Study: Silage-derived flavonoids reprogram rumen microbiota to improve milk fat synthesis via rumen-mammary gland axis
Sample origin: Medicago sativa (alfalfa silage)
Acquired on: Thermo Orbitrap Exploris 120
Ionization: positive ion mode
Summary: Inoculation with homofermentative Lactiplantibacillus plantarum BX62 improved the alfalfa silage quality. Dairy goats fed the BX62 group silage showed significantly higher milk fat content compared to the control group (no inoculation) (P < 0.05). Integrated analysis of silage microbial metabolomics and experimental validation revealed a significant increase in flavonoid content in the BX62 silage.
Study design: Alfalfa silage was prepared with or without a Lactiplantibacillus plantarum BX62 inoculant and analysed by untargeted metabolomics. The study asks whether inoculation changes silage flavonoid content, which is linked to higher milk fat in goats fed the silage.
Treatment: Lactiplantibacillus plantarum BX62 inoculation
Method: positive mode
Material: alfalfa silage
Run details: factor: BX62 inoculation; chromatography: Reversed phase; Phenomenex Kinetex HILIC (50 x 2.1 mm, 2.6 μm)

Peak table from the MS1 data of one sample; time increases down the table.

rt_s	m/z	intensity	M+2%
205	379.245	5.9e6	-
205	1091.563	4.1e6	21
205	233.117	3.8e6	-
205	378.194	2.0e6	-
205	405.238	1.9e6	-
205	376.178	1.7e6	-
205	233.174	2.3e6	-
205	247.169	2.0e6	-
205	369.131	1.6e6	-
205	103.086	1.4e6	-
205	614.286	8.5e6	9
205	323.183	7.0e6	-
205	253.141	6.2e6	-
206	293.211	7.8e6	-
206	394.256	4.4e6	-
206	372.274	1.7e6	-
206	406.244	1.4e6	-
206	345.096	1.4e6	-
206	336.253	1.2e6	-
206	287.091	7.1e6	-
206	209.117	7.0e6	-
206	265.083	5.4e6	-
206	269.174	4.6e6	-
206	385.198	2.7e6	-
206	244.154	1.7e6	-
206	787.171	1.6e6	-
206	163.111	1.2e6	-
207	945.504	4.9e6	16
207	269.136	3.9e6	-
207	476.301	3.6e6	-
207	109.065	2.3e6	-
207	483.147	1.8e6	-
207	490.317	1.7e6	-
207	135.117	7.3e6	-
207	275.200	5.7e6	-
207	119.085	4.4e6	-
207	305.247	3.6e6	-
207	799.171	3.2e6	-
207	606.257	2.8e6	-
207	647.270	2.4e6	-
207	976.419	2.3e6	-
207	287.236	2.0e6	-
207	421.331	1.8e6	-
207	347.076	1.6e6	-
207	967.486	1.4e6	-
207	293.136	8.0e6	-
207	109.101	3.9e6	-
207	398.269	3.9e6	-
207	173.132	2.8e6	-
207	343.223	1.9e6	-
207	292.190	1.9e6	-
207	228.232	1.8e6	-
207	288.180	1.6e6	-
207	244.227	1.5e6	-
207	423.162	1.4e6	-
207	434.255	1.2e6	-
208	133.101	9.0e6	-
208	137.096	5.3e6	-
208	362.232	2.8e6	-
208	350.200	2.7e6	-
208	267.157	2.3e6	-
208	303.134	1.5e6	-
208	309.109	1.5e6	-
208	343.187	1.3e6	-
208	713.171	1.3e6	-
208	305.232	3.0e6	-
208	327.178	2.9e6	-
208	663.266	2.0e6	-
208	328.212	3.9e6	-
208	277.141	2.0e6	-
209	85.076	8.1e6	-
209	345.227	3.9e6	-
209	478.265	1.7e6	-
209	1105.578	4.1e6	25
209	444.332	3.4e6	-
209	329.102	3.2e6	-
209	103.086	2.5e6	-
209	448.236	2.4e6	-
209	1127.561	1.6e6	-
209	975.515	1.4e6	-
210	293.172	7.7e6	-
210	466.264	7.3e6	-
210	235.169	3.9e6	-
210	329.065	2.4e6	-
210	354.263	3.6e6	-
210	353.157	3.4e6	-
210	414.284	2.4e6	-
210	350.290	2.2e6	-
210	487.194	2.0e6	-
210	392.228	1.4e6	-
210	147.117	1.3e6	-
210	519.330	1.3e6	-
210	246.170	5.4e6	-
210	175.111	3.8e6	-
210	444.260	2.9e6	-
210	471.346	2.0e6	-
210	165.127	1.8e6	-
210	285.206	1.7e6	-
210	543.241	1.4e6	-
210	1113.506	1.3e6	-
210	665.389	1.2e6	-
211	479.261	9.4e6	-
211	193.122	7.8e6	-
211	272.185	5.1e6	-
211	315.048	4.7e6	-
211	360.238	4.7e6	-
211	435.228	3.6e6	-
211	311.183	3.5e6	-
211	797.430	2.3e6	24
211	683.133	1.4e6	-
211	819.413	4.9e6	26
211	265.179	2.5e6	-
211	381.167	2.5e6	-
211	376.179	1.9e6	-
211	478.316	1.7e6	-
211	779.419	1.4e6	-
211	976.513	1.3e6	-
211	316.057	1.2e6	-
212	299.183	7.8e6	-
212	85.076	6.2e6	-
212	297.130	5.2e6	-
212	287.221	4.4e6	-
212	959.524	3.4e6	20
212	549.136	2.5e6	-
212	299.091	2.4e6	-
212	233.190	1.8e6	-
212	241.180	1.7e6	-
212	981.504	1.3e6	-
212	325.177	1.3e6	-
212	396.217	8.9e6	-
212	269.211	4.1e6	-
212	313.105	1.8e6	-
212	277.200	1.7e6	-
212	259.190	1.7e6	-
212	332.110	1.3e6	-
212	458.274	3.2e6	-
212	384.238	2.5e6	-
212	235.133	1.6e6	-
212	344.221	1.6e6	-
212	328.221	1.4e6	-
212	368.242	1.3e6	-
213	274.201	2.7e6	-
213	408.236	2.2e6	-
213	215.164	1.8e6	-
213	296.183	1.6e6	-
213	309.109	1.4e6	-
213	377.206	1.3e6	-
213	957.538	1.3e6	-
213	659.306	1.3e6	-
213	273.075	3.6e6	-
213	683.162	3.2e6	-
213	424.269	1.7e6	-
213	401.266	1.3e6	-
213	398.253	1.2e6	-
214	363.310	6.0e6	-
214	315.086	4.7e6	-
214	291.268	4.4e6	-
214	432.241	4.1e6	-
214	309.279	3.6e6	-
214	327.289	3.6e6	-
214	339.178	2.8e6	-
214	256.190	2.6e6	-
214	345.300	2.3e6	-
214	347.075	1.7e6	-
214	501.196	1.3e6	-
214	396.272	4.8e6	-
214	298.144	2.7e6	-
214	356.279	2.7e6	-
214	262.237	1.4e6	-
214	536.233	1.2e6	-
214	239.200	8.5e6	-
214	295.167	6.2e6	-
214	462.269	3.6e6	-
214	143.106	3.3e6	-
214	541.189	3.2e6	-
214	399.250	3.1e6	-
214	274.237	2.0e6	-
214	647.271	1.8e6	-
214	309.167	1.7e6	-
214	299.055	1.7e6	-
214	338.268	1.6e6	-
214	135.117	1.6e6	-
215	325.273	5.1e6	-
215	289.252	4.7e6	-
215	337.198	2.9e6	-
215	233.117	2.7e6	-
215	409.219	1.7e6	-
215	205.122	1.4e6	-
215	361.294	4.8e6	-
215	103.086	4.1e6	-
215	341.268	2.9e6	-
215	76.039	2.5e6	-
215	249.185	2.1e6	-
215	372.274	2.1e6	-
215	307.094	1.9e6	-
215	290.212	1.7e6	-
215	629.295	1.5e6	-
215	88.075	1.4e6	-
216	323.258	6.1e6	-
216	286.045	2.0e6	-
216	404.229	2.0e6	-
216	285.076	1.7e6	-
216	937.439	1.3e6	-
216	333.133	3.3e6	-
216	229.180	2.9e6	-
216	915.457	2.1e6	-
216	456.332	1.5e6	-
216	359.279	1.3e6	-
216	269.173	5.0e6	-
216	805.434	2.7e6	-
216	519.307	2.6e6	-
216	397.235	2.5e6	-
216	265.216	1.7e6	-
216	257.174	1.6e6	-
216	197.117	1.5e6	-
216	631.272	1.3e6	-
216	376.215	1.2e6	-
217	342.227	4.7e6	-
217	343.284	4.0e6	-
217	363.206	3.1e6	-
217	323.219	3.1e6	-
217	413.251	3.0e6	-
217	239.164	2.1e6	-
217	179.143	1.5e6	-
217	653.150	1.3e6	-
217	543.183	8.5e6	6
217	538.228	8.1e6	7
217	989.494	2.1e6	-
217	559.157	1.9e6	-
217	975.515	1.8e6	-
217	266.138	1.7e6	-
217	392.228	1.7e6	-
217	1011.476	1.4e6	-
217	143.143	1.3e6	-
217	364.212	4.3e6	-
217	293.172	3.0e6	-
217	275.186	1.4e6	-
218	297.167	8.4e6	-
218	83.085	4.7e6	-
218	287.237	3.7e6	-
218	293.151	8.4e6	41
218	237.185	7.8e6	-
218	301.106	3.7e6	-
218	201.163	3.0e6	-
218	379.224	2.5e6	-
218	167.143	2.2e6	-
218	235.205	1.3e6	-
219	330.264	5.7e6	-
219	85.101	1.6e6	-
219	133.101	1.3e6	-
219	423.162	1.3e6	-
219	426.284	1.5e6	-
219	314.269	8.4e6	-
219	365.172	3.7e6	-
219	829.457	2.0e6	-
219	320.125	1.6e6	-
219	87.091	1.6e6	-
219	515.312	1.5e6	-
220	324.196	9.5e6	-
220	381.225	3.7e6	-
220	843.436	3.4e6	-
220	249.109	3.2e6	-
220	424.284	2.3e6	-
220	390.264	2.0e6	-
220	397.201	2.0e6	-
220	865.418	1.9e6	-
220	411.235	1.8e6	-
220	345.096	1.7e6	-
220	281.172	5.0e6	-
220	424.212	3.2e6	-
220	390.249	1.6e6	-
220	430.225	6.8e6	-
220	203.104	6.2e6	-
220	269.044	2.0e6	-
220	497.301	1.3e6	-
221	348.274	6.1e6	-
221	623.139	2.8e6	-
221	425.251	1.6e6	-
221	406.352	9.3e6	-
221	216.101	2.6e6	-
221	819.451	2.6e6	-
221	470.348	1.7e6	-
221	349.074	1.5e6	-
222	175.148	5.4e6	-
222	414.231	4.7e6	-
222	797.468	2.1e6	-
222	951.449	1.6e6	-
222	946.498	1.5e6	-
222	539.117	1.3e6	-
222	380.204	1.3e6	-
222	85.076	8.0e6	-
222	495.128	4.2e6	-
222	321.073	1.4e6	-
222	615.388	1.3e6	-
222	358.222	1.3e6	-
223	283.060	3.9e6	-
223	257.081	3.1e6	-
223	378.249	2.2e6	-
223	352.246	2.1e6	-
223	434.090	1.6e6	-
223	315.086	1.3e6	-
223	213.148	6.5e6	-
223	328.248	4.4e6	-
223	460.255	4.2e6	-
223	149.132	2.0e6	-
223	439.356	2.0e6	-
223	457.367	1.9e6	-
223	603.426	1.9e6	-
223	383.151	1.8e6	-
223	633.399	1.6e6	-
223	155.106	1.5e6	-
223	505.353	1.4e6	-
223	383.242	1.3e6	-
224	353.219	4.6e6	-
224	335.258	2.4e6	-
224	263.125	2.0e6	-
224	247.205	1.3e6	-
224	241.143	1.3e6	-
224	303.231	2.5e6	-
224	355.154	2.5e6	-
224	265.216	2.2e6	-
224	426.321	1.7e6	-
224	173.117	1.7e6	-
224	621.435	1.6e6	-
224	711.375	1.4e6	-
224	244.263	5.8e6	-
224	257.190	5.3e6	-
224	813.462	5.2e6	18
224	981.502	4.4e6	21
224	460.326	3.1e6	-
224	255.195	2.8e6	-
224	317.138	2.3e6	-
224	371.241	2.0e6	-
224	351.242	2.0e6	-
224	144.138	1.8e6	-
224	327.086	1.4e6	-
224	361.164	1.4e6	-
225	82.065	7.2e6	-
225	81.070	3.2e6	-
225	199.148	2.2e6	-
225	392.206	1.7e6	-
225	432.295	1.5e6	-
225	446.310	1.5e6	-
225	418.113	1.4e6	-
225	458.290	1.3e6	-
225	253.179	7.1e6	-
225	372.274	6.1e6	-
225	217.158	4.1e6	-
225	414.285	3.0e6	-
225	301.106	2.5e6	-
225	440.300	2.4e6	-
225	189.164	2.3e6	-
225	558.472	1.9e6	-
225	423.068	1.3e6	-
225	334.295	3.2e6	-
225	214.253	2.5e6	-
226	319.188	2.3e6	-
226	263.164	1.9e6	-
226	244.190	1.9e6	-
226	207.174	1.7e6	-
226	915.457	1.6e6	-
226	266.172	1.5e6	-
226	665.388	1.5e6	-
226	465.118	4.3e6	-
226	200.237	3.4e6	-
226	226.180	2.2e6	-
226	647.378	1.8e6	-
226	404.279	1.8e6	-
226	376.211	1.3e6	-
226	316.212	1.3e6	-
227	345.097	9.1e6	-
227	995.481	5.8e6	23
227	477.274	2.7e6	-
227	186.221	2.5e6	-
227	373.277	1.4e6	-
227	375.107	5.8e6	-
227	241.180	2.6e6	-
227	231.149	1.8e6	-
227	283.188	9.6e6	-
227	243.195	8.1e6	-
227	381.261	8.0e6	-
227	957.505	5.0e6	-
227	409.256	4.2e6	-
227	261.206	4.0e6	-
227	351.251	1.6e6	-
228	265.141	9.2e6	-
228	333.263	7.2e6	-
228	243.159	5.1e6	-
228	288.253	5.1e6	-
228	315.253	4.0e6	-
228	424.305	3.9e6	-
228	297.242	3.6e6	-
228	251.125	2.9e6	-
228	418.280	2.4e6	-
228	390.284	2.0e6	-
228	979.486	1.7e6	-
228	379.209	1.6e6	-
228	229.143	1.5e6	-
228	339.215	1.5e6	-
228	260.185	1.4e6	-
